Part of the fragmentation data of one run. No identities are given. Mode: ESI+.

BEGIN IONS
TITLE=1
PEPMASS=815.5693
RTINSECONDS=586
815.570 100
795.570 1
737.501 1
679.462 2
621.431 1
619.410 1
564.387 1
563.383 2
505.337 2
447.298 1
389.253 2
337.107 3
186.126 1
117.088 1
END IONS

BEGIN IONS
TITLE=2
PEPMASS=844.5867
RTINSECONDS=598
844.587 100
795.555 2
737.501 3
563.383 2
447.307 2
337.106 3
175.135 3
END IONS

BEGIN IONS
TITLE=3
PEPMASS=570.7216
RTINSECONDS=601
570.721 100
307.109 3
261.141 4
251.062 3
233.118 4
174.077 4
117.091 3
END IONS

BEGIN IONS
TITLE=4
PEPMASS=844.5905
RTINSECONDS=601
844.589 100
622.436 2
621.423 3
505.339 3
337.104 2
175.136 3
END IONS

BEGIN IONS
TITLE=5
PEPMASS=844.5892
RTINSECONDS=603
844.588 100
679.459 2
337.110 2
157.125 3
117.092 2
END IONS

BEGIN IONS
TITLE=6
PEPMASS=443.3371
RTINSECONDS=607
443.337 100
END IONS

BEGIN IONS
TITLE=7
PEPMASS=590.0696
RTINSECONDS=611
590.070 100
541.252 2
233.115 3
232.118 2
203.094 4
174.075 4
END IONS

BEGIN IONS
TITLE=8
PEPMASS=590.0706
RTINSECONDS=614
590.069 100
328.182 2
249.060 2
232.116 3
203.094 3
174.074 2
155.079 2
115.076 3
END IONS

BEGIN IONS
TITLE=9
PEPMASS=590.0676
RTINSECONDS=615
590.069 100
539.273 2
505.341 2
389.253 2
232.112 3
175.069 2
174.075 3
155.078 3
END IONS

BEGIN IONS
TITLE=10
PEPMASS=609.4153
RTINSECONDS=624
609.416 100
505.343 3
389.261 2
380.245 2
232.113 3
203.095 3
175.137 2
175.073 2
174.074 2
155.081 2
117.092 2
115.076 2
END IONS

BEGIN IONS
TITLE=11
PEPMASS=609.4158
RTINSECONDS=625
609.415 100
447.292 3
438.300 1
389.265 1
233.178 1
232.119 2
204.091 1
203.093 2
174.071 4
117.091 2
END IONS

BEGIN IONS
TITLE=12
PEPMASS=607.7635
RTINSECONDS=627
564.384 35
563.381 49
481.231 38
447.298 40
438.286 44
389.257 49
261.130 40
249.066 35
232.115 51
204.093 44
203.093 38
183.077 36
157.123 34
155.079 100
END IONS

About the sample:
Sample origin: Homo sapiens
Mass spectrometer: maXis
Preparation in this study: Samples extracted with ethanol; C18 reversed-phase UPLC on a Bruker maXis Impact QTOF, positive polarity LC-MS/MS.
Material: skin swab
Clinical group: healthy late preterm infant
Method: C18 RP-UPLC maXis Impact positive mode
